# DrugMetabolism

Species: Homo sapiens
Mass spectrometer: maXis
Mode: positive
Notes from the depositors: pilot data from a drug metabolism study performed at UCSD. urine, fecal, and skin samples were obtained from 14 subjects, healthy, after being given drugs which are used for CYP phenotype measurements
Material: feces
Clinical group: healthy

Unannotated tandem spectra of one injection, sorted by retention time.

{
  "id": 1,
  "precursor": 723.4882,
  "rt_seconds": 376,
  "MZ": [175.131, 233.170, 327.076, 383.140, 439.213, 440.201, 495.266, 496.277, 497.281, 551.328, 551.408, 552.337, 553.330, 607.391, 608.395, 609.404, 663.455, 664.456, 665.466, 666.465, 685.437, 686.437],
  "h": [3, 2, 2, 3, 4, 2, 26, 6, 2, 23, 2, 12, 2, 38, 14, 3, 100, 52, 12, 2, 23, 12]
}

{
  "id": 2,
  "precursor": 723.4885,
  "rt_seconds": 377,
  "MZ": [117.090, 137.102, 233.166, 383.148, 439.207, 495.269, 496.274, 551.330, 552.331, 553.338, 554.346, 607.390, 608.396, 609.397, 663.454, 663.539, 664.454, 665.459, 666.466, 685.431, 686.433, 687.456],
  "h": [2, 2, 2, 1, 3, 9, 3, 23, 11, 2, 1, 34, 17, 3, 100, 2, 43, 12, 2, 23, 7, 2]
}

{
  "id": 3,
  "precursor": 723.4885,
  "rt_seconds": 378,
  "MZ": [108.083, 175.130, 383.137, 439.202, 440.212, 495.265, 496.270, 551.327, 552.335, 553.350, 607.388, 608.397, 609.390, 663.453, 664.364, 664.457, 665.459, 666.471, 685.332, 685.436, 686.434, 687.450],
  "h": [1, 2, 1, 5, 2, 14, 5, 18, 9, 2, 30, 9, 2, 100, 1, 46, 11, 2, 1, 26, 6, 1]
}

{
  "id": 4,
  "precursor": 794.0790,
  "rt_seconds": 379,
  "MZ": [99.074, 101.093, 108.083, 115.073, 117.088, 137.103, 157.129, 159.131, 166.125, 175.130, 204.154, 233.174, 234.174, 262.201, 273.206, 289.203, 291.220, 291.713, 407.298, 483.359, 663.452, 755.358],
  "h": [15, 15, 20, 12, 56, 42, 10, 13, 33, 100, 84, 44, 21, 65, 11, 13, 48, 14, 13, 14, 14, 14]
}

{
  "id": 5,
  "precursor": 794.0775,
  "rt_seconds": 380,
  "MZ": [87.037, 99.078, 101.092, 108.082, 115.071, 117.088, 137.104, 166.127, 175.131, 195.146, 204.154, 231.154, 233.174, 262.195, 271.198, 291.216, 349.259, 407.306, 425.314, 426.314, 599.425, 663.453],
  "h": [16, 43, 22, 51, 21, 99, 36, 77, 100, 44, 41, 33, 88, 63, 26, 97, 28, 22, 26, 18, 19, 21]
}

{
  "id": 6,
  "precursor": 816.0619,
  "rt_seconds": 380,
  "MZ": [200.121, 232.175, 233.178, 322.218, 331.211, 365.181, 391.147, 554.376, 634.574, 639.800, 649.478, 652.589, 653.592, 780.479, 795.520, 805.066, 806.885, 813.544, 813.608, 814.060, 814.553, 816.063],
  "h": [3, 3, 4, 3, 4, 4, 3, 3, 5, 4, 3, 10, 3, 3, 4, 5, 4, 5, 6, 3, 14, 100]
}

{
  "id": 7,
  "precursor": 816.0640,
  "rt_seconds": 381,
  "MZ": [115.071, 117.087, 153.095, 154.112, 185.114, 204.152, 247.836, 273.205, 345.235, 371.114, 389.277, 420.285, 550.487, 664.560, 686.445, 760.987, 792.632, 795.544, 812.526, 813.531, 814.549, 816.057],
  "h": [4, 7, 3, 3, 4, 4, 4, 4, 3, 4, 4, 4, 3, 3, 3, 3, 4, 3, 5, 3, 7, 100]
}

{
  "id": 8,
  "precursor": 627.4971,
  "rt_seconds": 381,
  "MZ": [245.939, 280.227, 281.223, 294.244, 298.235, 312.074, 329.946, 330.272, 331.959, 381.277, 394.047, 403.284, 417.294, 486.760, 604.230, 609.481, 609.531, 624.039, 624.470, 625.025, 625.378, 627.498],
  "h": [5, 14, 8, 12, 7, 6, 5, 7, 5, 7, 6, 6, 6, 7, 6, 8, 9, 100, 6, 19, 9, 11]
}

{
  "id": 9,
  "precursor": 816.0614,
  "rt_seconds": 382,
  "MZ": [117.084, 154.097, 159.129, 215.159, 244.169, 305.878, 322.225, 325.223, 331.236, 337.106, 438.786, 554.672, 563.372, 608.357, 737.504, 747.725, 812.539, 813.070, 813.572, 814.105, 814.554, 816.060],
  "h": [5, 5, 5, 6, 5, 5, 4, 4, 4, 4, 6, 4, 5, 4, 6, 5, 6, 11, 12, 6, 37, 100]
}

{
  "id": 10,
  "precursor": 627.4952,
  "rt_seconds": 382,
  "MZ": [106.053, 145.057, 158.981, 165.040, 208.175, 237.220, 245.932, 247.937, 266.248, 294.244, 311.133, 312.259, 400.292, 437.233, 560.026, 576.049, 590.043, 623.037, 624.036, 625.041, 625.322, 625.506],
  "h": [6, 7, 5, 3, 4, 8, 5, 5, 4, 18, 8, 9, 4, 4, 8, 4, 5, 8, 100, 16, 6, 4]
}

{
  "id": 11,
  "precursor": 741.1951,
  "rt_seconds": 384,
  "MZ": [149.042, 167.054, 225.040, 239.092, 240.095, 281.048, 285.009, 295.101, 299.063, 300.063, 301.063, 355.069, 356.071, 359.031, 415.037, 417.038, 429.089, 430.089, 431.091, 503.108, 504.109, 505.112],
  "h": [13, 10, 20, 22, 9, 10, 9, 7, 100, 42, 15, 26, 12, 47, 15, 7, 55, 27, 10, 57, 35, 16]
}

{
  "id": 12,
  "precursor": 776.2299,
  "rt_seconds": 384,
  "MZ": [223.063, 224.060, 239.095, 285.007, 286.017, 297.090, 299.065, 341.020, 355.069, 356.072, 357.071, 359.032, 371.102, 372.103, 373.100, 429.088, 430.095, 431.088, 445.121, 446.131, 447.120, 503.109],
  "h": [28, 8, 11, 17, 13, 16, 39, 10, 61, 18, 17, 12, 100, 28, 35, 40, 18, 10, 36, 22, 12, 13]
}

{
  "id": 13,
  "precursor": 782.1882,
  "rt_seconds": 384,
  "MZ": [223.063, 224.066, 300.079, 337.118, 355.068, 356.077, 357.066, 358.063, 359.061, 371.111, 372.103, 373.099, 375.092, 431.087, 432.087, 445.119, 447.113, 505.107, 506.116, 508.253, 663.474, 782.190],
  "h": [10, 25, 9, 10, 11, 11, 15, 9, 11, 15, 16, 31, 9, 21, 9, 18, 18, 19, 10, 9, 10, 100]
}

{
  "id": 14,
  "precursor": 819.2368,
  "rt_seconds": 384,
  "MZ": [150.046, 167.052, 223.059, 262.198, 281.053, 299.062, 355.071, 356.065, 357.076, 359.027, 371.101, 372.092, 429.091, 430.074, 431.091, 445.124, 446.126, 503.109, 815.560, 816.056, 816.561, 817.056],
  "h": [12, 31, 30, 13, 11, 35, 90, 30, 11, 34, 77, 14, 35, 14, 19, 32, 20, 26, 96, 100, 72, 13]
}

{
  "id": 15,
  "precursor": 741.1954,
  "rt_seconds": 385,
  "MZ": [149.040, 167.053, 225.042, 239.094, 240.097, 281.051, 299.061, 300.060, 301.057, 355.070, 356.067, 357.066, 359.027, 415.041, 417.042, 429.092, 430.090, 431.090, 503.109, 504.109, 505.103, 562.523],
  "h": [7, 14, 12, 19, 7, 17, 100, 17, 18, 32, 13, 8, 35, 12, 7, 36, 16, 9, 54, 26, 18, 8]
}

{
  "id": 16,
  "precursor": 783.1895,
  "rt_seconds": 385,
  "MZ": [108.082, 162.964, 229.026, 279.101, 298.089, 299.079, 312.215, 356.071, 357.080, 358.040, 372.104, 385.358, 403.291, 409.228, 449.208, 459.716, 527.315, 663.460, 765.605, 780.461, 781.187, 783.180],
  "h": [7, 6, 6, 5, 6, 6, 5, 5, 10, 12, 6, 7, 6, 5, 5, 5, 6, 7, 6, 7, 100, 67]
}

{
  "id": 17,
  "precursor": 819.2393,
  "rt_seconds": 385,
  "MZ": [167.055, 224.057, 239.092, 285.008, 299.055, 300.064, 338.117, 355.071, 356.073, 357.073, 359.054, 371.097, 372.099, 429.087, 431.084, 446.113, 467.817, 503.101, 504.110, 815.558, 816.062, 816.560],
  "h": [16, 15, 21, 17, 41, 16, 17, 83, 19, 22, 17, 35, 35, 19, 17, 22, 17, 30, 24, 81, 100, 54]
}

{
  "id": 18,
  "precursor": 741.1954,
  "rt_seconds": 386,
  "MZ": [167.055, 225.046, 239.089, 262.254, 281.049, 299.063, 300.064, 355.070, 359.030, 415.033, 429.086, 430.086, 431.086, 503.103, 504.112, 505.107, 544.505, 546.529, 562.517, 563.521, 724.562, 725.569],
  "h": [16, 20, 16, 22, 24, 100, 15, 47, 39, 27, 31, 32, 13, 38, 28, 28, 29, 10, 24, 11, 21, 16]
}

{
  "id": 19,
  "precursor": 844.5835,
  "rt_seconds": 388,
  "MZ": [200.080, 274.048, 277.146, 359.201, 360.249, 360.703, 389.265, 390.248, 405.018, 447.235, 452.902, 478.120, 529.354, 562.351, 595.451, 630.500, 737.480, 770.565, 804.554, 841.592, 842.115, 844.576],
  "h": [10, 7, 8, 6, 12, 9, 11, 7, 7, 10, 7, 7, 9, 6, 7, 6, 7, 7, 7, 13, 21, 100]
}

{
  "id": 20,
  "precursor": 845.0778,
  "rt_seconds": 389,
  "MZ": [117.084, 175.126, 243.116, 302.209, 371.103, 375.122, 424.155, 448.283, 504.352, 524.041, 545.378, 620.017, 679.334, 712.198, 739.506, 768.349, 834.005, 841.850, 842.108, 842.604, 843.572, 845.083],
  "h": [11, 7, 8, 8, 9, 7, 10, 7, 8, 7, 8, 9, 7, 7, 8, 7, 7, 8, 12, 20, 26, 100]
}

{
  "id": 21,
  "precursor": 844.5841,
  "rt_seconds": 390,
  "MZ": [133.981, 156.990, 159.041, 244.171, 256.220, 260.871, 293.199, 331.255, 369.251, 375.930, 447.315, 464.990, 536.628, 626.080, 757.431, 826.859, 841.089, 841.567, 841.906, 842.091, 842.590, 844.577],
  "h": [12, 7, 7, 7, 8, 7, 14, 9, 9, 7, 9, 8, 7, 8, 10, 7, 7, 8, 11, 9, 25, 100]
}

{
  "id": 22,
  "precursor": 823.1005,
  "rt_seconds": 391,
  "MZ": [99.078, 101.093, 115.071, 117.087, 137.105, 157.118, 166.126, 175.132, 176.142, 204.156, 224.170, 233.174, 262.200, 291.216, 349.263, 358.263, 367.272, 378.285, 378.782, 425.313, 541.393, 599.451],
  "h": [23, 32, 30, 70, 38, 22, 17, 77, 31, 27, 20, 100, 70, 47, 24, 22, 20, 24, 21, 18, 34, 25]
}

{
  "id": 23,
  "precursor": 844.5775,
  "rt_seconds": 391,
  "MZ": [117.091, 157.103, 187.120, 223.130, 291.223, 337.105, 355.069, 365.127, 388.989, 448.329, 465.347, 503.369, 503.443, 529.751, 543.308, 661.047, 667.608, 818.344, 841.918, 842.087, 842.612, 844.580],
  "h": [3, 5, 3, 4, 3, 3, 3, 3, 4, 3, 3, 3, 3, 3, 3, 3, 4, 3, 3, 9, 6, 100]
}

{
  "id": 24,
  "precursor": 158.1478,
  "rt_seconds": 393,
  "MZ": [74.930, 102.088, 115.964, 133.973, 139.072, 158.151],
  "h": [6, 7, 23, 11, 5, 100]
}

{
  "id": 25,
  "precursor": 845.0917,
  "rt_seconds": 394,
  "MZ": [195.799, 233.173, 241.006, 331.220, 338.142, 392.997, 404.036, 498.318, 504.309, 613.900, 618.168, 662.671, 667.453, 717.310, 749.678, 768.333, 800.336, 817.353, 826.035, 841.967, 842.622, 845.084],
  "h": [9, 6, 7, 11, 6, 6, 6, 6, 7, 6, 6, 6, 6, 6, 7, 7, 8, 6, 6, 6, 16, 100]
}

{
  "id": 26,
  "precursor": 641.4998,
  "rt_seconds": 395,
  "MZ": [145.061, 163.068, 237.221, 238.224, 266.246, 294.243, 295.247, 312.260, 313.260, 326.271, 330.268, 337.102, 381.232, 381.272, 399.289, 400.297, 417.301, 460.093, 536.539, 621.183, 623.503, 624.506],
  "h": [7, 8, 49, 12, 34, 100, 18, 11, 9, 9, 30, 10, 9, 30, 23, 10, 11, 8, 7, 6, 26, 11]
}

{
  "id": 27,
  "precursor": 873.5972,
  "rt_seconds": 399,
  "MZ": [87.038, 175.129, 185.013, 231.125, 239.003, 245.995, 293.205, 335.254, 389.253, 506.346, 518.684, 533.995, 549.477, 569.167, 615.333, 679.452, 757.557, 773.247, 855.047, 871.129, 871.640, 873.602],
  "h": [8, 18, 8, 8, 7, 7, 8, 7, 8, 7, 9, 7, 9, 7, 8, 8, 7, 7, 8, 19, 13, 100]
}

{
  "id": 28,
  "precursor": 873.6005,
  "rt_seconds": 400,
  "MZ": [157.122, 215.931, 231.986, 283.136, 389.272, 422.079, 481.313, 504.103, 541.411, 619.398, 621.440, 633.441, 677.511, 679.425, 679.491, 718.708, 738.515, 804.823, 869.184, 871.104, 871.619, 873.602],
  "h": [13, 6, 6, 6, 6, 6, 6, 6, 7, 6, 7, 8, 11, 6, 7, 7, 6, 8, 10, 10, 9, 100]
}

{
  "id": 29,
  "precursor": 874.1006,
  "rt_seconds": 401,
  "MZ": [101.089, 175.128, 177.116, 185.113, 186.123, 258.164, 335.169, 447.333, 530.384, 542.243, 666.355, 679.459, 795.565, 817.387, 854.596, 870.102, 871.086, 871.118, 871.631, 872.138, 872.586, 874.098],
  "h": [8, 11, 7, 7, 7, 7, 8, 10, 7, 9, 9, 8, 9, 8, 7, 7, 9, 14, 16, 7, 10, 100]
}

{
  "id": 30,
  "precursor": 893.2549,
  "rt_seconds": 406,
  "MZ": [157.116, 167.052, 223.059, 224.062, 282.045, 285.010, 299.062, 355.068, 356.068, 357.071, 358.068, 359.030, 371.105, 372.100, 429.100, 430.091, 431.077, 445.123, 503.109, 519.144, 579.143, 815.224],
  "h": [15, 29, 16, 16, 14, 26, 42, 100, 34, 24, 16, 44, 69, 35, 32, 19, 12, 31, 19, 19, 13, 14]
}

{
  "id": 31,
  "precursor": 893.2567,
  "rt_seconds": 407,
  "MZ": [223.065, 239.095, 281.052, 285.010, 297.078, 299.064, 300.064, 355.070, 356.072, 357.066, 359.029, 371.100, 372.103, 373.099, 429.087, 430.087, 445.123, 447.122, 503.109, 577.124, 578.122, 817.202],
  "h": [30, 18, 12, 12, 17, 36, 18, 100, 34, 20, 32, 54, 23, 21, 36, 12, 52, 12, 21, 14, 12, 12]
}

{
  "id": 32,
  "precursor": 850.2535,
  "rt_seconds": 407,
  "MZ": [149.046, 157.118, 223.062, 224.065, 285.010, 286.011, 297.080, 299.066, 300.059, 355.069, 356.072, 357.065, 359.026, 361.025, 371.103, 372.096, 373.092, 429.089, 445.121, 446.120, 447.112, 519.138],
  "h": [12, 11, 31, 12, 16, 13, 28, 28, 11, 100, 38, 17, 22, 14, 96, 35, 21, 41, 44, 17, 16, 14]
}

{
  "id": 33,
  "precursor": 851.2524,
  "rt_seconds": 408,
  "MZ": [223.065, 224.064, 285.009, 299.061, 300.060, 301.065, 355.071, 356.066, 357.064, 359.031, 360.030, 371.101, 372.103, 373.101, 429.085, 430.088, 445.122, 446.119, 447.126, 503.105, 505.132, 541.401],
  "h": [33, 17, 18, 14, 12, 11, 89, 40, 11, 10, 12, 100, 17, 30, 25, 25, 50, 15, 11, 11, 11, 12]
}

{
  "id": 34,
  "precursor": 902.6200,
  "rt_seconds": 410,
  "MZ": [115.069, 166.127, 233.177, 273.197, 274.182, 286.002, 302.228, 347.186, 357.229, 395.212, 510.331, 536.719, 565.117, 622.402, 790.815, 853.446, 859.425, 868.116, 892.126, 900.034, 900.635, 902.628],
  "h": [11, 8, 9, 16, 11, 8, 11, 6, 6, 6, 9, 11, 6, 7, 6, 8, 7, 12, 8, 11, 12, 100]
}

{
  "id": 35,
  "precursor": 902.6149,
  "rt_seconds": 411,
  "MZ": [244.165, 254.922, 285.010, 300.014, 301.199, 304.927, 316.199, 317.892, 338.175, 364.294, 394.157, 422.151, 537.130, 568.094, 621.404, 643.099, 717.338, 737.519, 862.920, 897.450, 900.297, 902.621],
  "h": [9, 8, 7, 7, 8, 9, 7, 11, 7, 8, 8, 7, 7, 9, 10, 9, 7, 8, 8, 7, 17, 100]
}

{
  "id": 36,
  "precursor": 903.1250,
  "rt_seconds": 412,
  "MZ": [115.069, 168.055, 287.183, 323.837, 330.743, 397.156, 485.268, 551.515, 555.175, 619.065, 641.422, 711.535, 813.483, 821.980, 834.005, 835.905, 859.497, 893.045, 899.644, 901.157, 901.615, 903.128],
  "h": [13, 8, 8, 7, 9, 9, 8, 7, 7, 8, 6, 7, 9, 7, 7, 8, 7, 7, 14, 9, 18, 100]
}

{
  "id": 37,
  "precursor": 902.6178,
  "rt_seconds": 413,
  "MZ": [161.010, 215.157, 306.249, 357.766, 379.701, 389.269, 476.841, 520.771, 575.500, 582.979, 587.423, 607.260, 680.188, 739.469, 795.559, 857.945, 858.045, 892.134, 898.796, 900.144, 900.566, 902.616],
  "h": [6, 6, 7, 6, 6, 8, 6, 6, 5, 8, 6, 6, 6, 6, 6, 5, 6, 6, 6, 8, 6, 100]
}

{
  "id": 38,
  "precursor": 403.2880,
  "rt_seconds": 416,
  "MZ": [85.098, 163.077, 164.075, 184.025, 195.088, 210.105, 215.073, 223.203, 227.226, 242.930, 258.930, 346.174, 347.990, 352.676, 356.359, 357.012, 358.993, 359.740, 369.003, 379.005, 401.268, 403.283],
  "h": [7, 25, 7, 10, 7, 7, 12, 8, 7, 7, 9, 7, 9, 8, 9, 8, 8, 7, 11, 8, 27, 100]
}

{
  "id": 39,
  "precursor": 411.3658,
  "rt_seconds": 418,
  "MZ": [81.062, 109.065, 123.110, 153.071, 161.097, 175.007, 219.209, 236.059, 275.011, 275.269, 283.026, 338.165, 350.196, 360.939, 365.100, 380.941, 389.781, 409.212, 411.361],
  "h": [7, 8, 7, 7, 7, 7, 7, 7, 6, 13, 6, 7, 6, 9, 7, 6, 6, 8, 100]
}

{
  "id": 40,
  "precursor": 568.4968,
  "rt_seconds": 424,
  "MZ": [193.122, 251.235, 280.266, 280.298, 282.277, 284.297, 286.274, 299.214, 299.305, 310.310, 326.270, 327.274, 344.281, 403.286, 534.527, 535.526, 552.533, 553.543, 565.573, 565.719, 566.416, 568.491],
  "h": [12, 40, 14, 14, 14, 36, 15, 15, 25, 34, 73, 31, 24, 17, 38, 14, 100, 40, 16, 15, 19, 27]
}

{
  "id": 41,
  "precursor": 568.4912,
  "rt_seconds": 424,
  "MZ": [97.099, 132.107, 233.075, 268.258, 269.252, 282.280, 284.299, 296.296, 297.050, 310.307, 310.332, 326.275, 327.276, 344.285, 403.277, 534.535, 543.050, 552.536, 553.508, 553.543, 565.565, 566.621],
  "h": [13, 10, 12, 10, 9, 22, 19, 11, 10, 13, 10, 44, 25, 12, 11, 10, 11, 100, 11, 20, 25, 13]
}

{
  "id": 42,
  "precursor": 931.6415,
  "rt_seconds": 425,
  "MZ": [175.137, 208.013, 273.697, 302.206, 309.230, 340.107, 354.897, 373.091, 387.849, 447.274, 553.330, 621.421, 661.468, 733.984, 795.599, 802.826, 845.493, 872.796, 885.021, 920.627, 929.664, 931.645],
  "h": [12, 8, 6, 6, 8, 6, 8, 6, 6, 8, 6, 6, 9, 9, 6, 6, 6, 6, 8, 8, 20, 100]
}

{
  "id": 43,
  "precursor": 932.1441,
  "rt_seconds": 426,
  "MZ": [115.070, 159.137, 215.144, 231.160, 253.042, 281.178, 403.276, 447.308, 480.027, 483.291, 592.613, 692.351, 774.340, 806.472, 816.982, 866.070, 920.624, 929.165, 929.680, 930.170, 930.638, 932.145],
  "h": [7, 11, 6, 6, 6, 6, 6, 11, 7, 6, 7, 6, 7, 7, 7, 8, 6, 10, 7, 7, 6, 100]
}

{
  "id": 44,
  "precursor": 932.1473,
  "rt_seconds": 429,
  "MZ": [117.085, 137.094, 206.136, 273.185, 372.100, 431.189, 443.054, 505.325, 545.368, 569.041, 581.311, 584.677, 611.042, 679.465, 737.476, 760.897, 783.777, 853.572, 929.199, 929.676, 930.154, 932.150],
  "h": [7, 7, 11, 18, 8, 7, 8, 10, 7, 7, 10, 16, 7, 8, 15, 7, 8, 9, 15, 23, 10, 100]
}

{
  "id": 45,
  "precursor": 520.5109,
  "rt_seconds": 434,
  "MZ": [125.098, 158.993, 198.077, 252.266, 253.261, 264.208, 264.269, 265.268, 269.085, 282.281, 299.138, 321.231, 347.171, 403.239, 437.213, 442.228, 459.302, 460.290, 461.229, 472.928, 477.009, 520.514],
  "h": [9, 9, 9, 21, 11, 10, 100, 10, 9, 30, 9, 11, 11, 9, 9, 9, 35, 14, 10, 14, 11, 68]
}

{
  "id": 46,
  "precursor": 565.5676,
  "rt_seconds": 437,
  "MZ": [217.104, 265.244, 268.945, 281.297, 282.274, 299.307, 303.865, 309.197, 309.323, 310.309, 312.301, 327.341, 328.349, 437.209, 481.959, 506.915, 514.552, 533.427, 534.531, 546.519, 563.460, 565.571],
  "h": [7, 9, 7, 17, 55, 29, 7, 7, 11, 42, 7, 28, 9, 7, 8, 7, 9, 7, 8, 7, 8, 100]
}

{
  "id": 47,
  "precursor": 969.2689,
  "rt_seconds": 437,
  "MZ": [167.057, 223.059, 240.092, 281.053, 285.013, 297.081, 299.059, 300.062, 355.068, 356.066, 359.030, 371.102, 372.099, 373.101, 429.087, 430.087, 431.085, 432.079, 445.126, 446.120, 504.115, 890.224],
  "h": [14, 25, 13, 18, 16, 11, 26, 14, 100, 38, 28, 76, 25, 15, 66, 31, 24, 13, 52, 23, 15, 14]
}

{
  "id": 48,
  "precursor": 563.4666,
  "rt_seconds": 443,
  "MZ": [142.099, 153.052, 191.105, 209.117, 210.106, 237.115, 238.112, 265.180, 281.205, 281.291, 282.281, 283.288, 293.173, 299.303, 309.331, 310.312, 311.311, 327.337, 389.352, 496.682, 507.404, 563.470],
  "h": [4, 5, 8, 31, 5, 32, 6, 4, 4, 8, 92, 20, 19, 14, 11, 100, 16, 24, 4, 4, 6, 30]
}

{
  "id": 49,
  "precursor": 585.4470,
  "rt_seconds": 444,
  "MZ": [99.041, 107.045, 115.073, 167.001, 171.013, 202.019, 275.926, 299.146, 303.270, 308.940, 357.194, 394.970, 406.792, 409.046, 448.035, 501.047, 503.032, 536.136, 549.494, 558.012, 563.401, 585.452],
  "h": [22, 18, 18, 17, 17, 15, 22, 18, 16, 16, 18, 17, 20, 16, 23, 16, 18, 18, 18, 75, 20, 100]
}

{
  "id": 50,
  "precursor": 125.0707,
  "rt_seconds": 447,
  "MZ": [74.933, 83.057, 84.040, 92.944, 107.057, 112.947, 115.960, 116.944, 116.969, 117.954, 122.020],
  "h": [5, 14, 7, 12, 9, 6, 100, 8, 75, 7, 7]
}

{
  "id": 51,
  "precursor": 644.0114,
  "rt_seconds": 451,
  "MZ": [105.012, 214.911, 228.841, 238.869, 250.939, 261.935, 286.931, 332.836, 359.271, 425.829, 438.163, 456.133, 501.327, 542.743, 551.704, 554.687, 561.002, 563.199, 574.661, 575.707, 631.315, 644.010],
  "h": [8, 9, 8, 8, 12, 10, 9, 8, 8, 8, 8, 12, 10, 8, 10, 8, 9, 9, 8, 9, 11, 100]
}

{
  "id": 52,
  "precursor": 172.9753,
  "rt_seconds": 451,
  "MZ": [84.954, 103.944, 118.971, 119.949, 131.928, 133.927, 135.947, 136.094, 140.969, 149.940, 151.936, 151.958, 153.961, 154.947, 154.980, 155.976, 162.006, 166.956, 167.956, 169.949, 170.975, 172.978],
  "h": [18, 9, 10, 17, 73, 31, 9, 8, 10, 100, 11, 13, 17, 12, 11, 25, 9, 14, 31, 14, 13, 14]
}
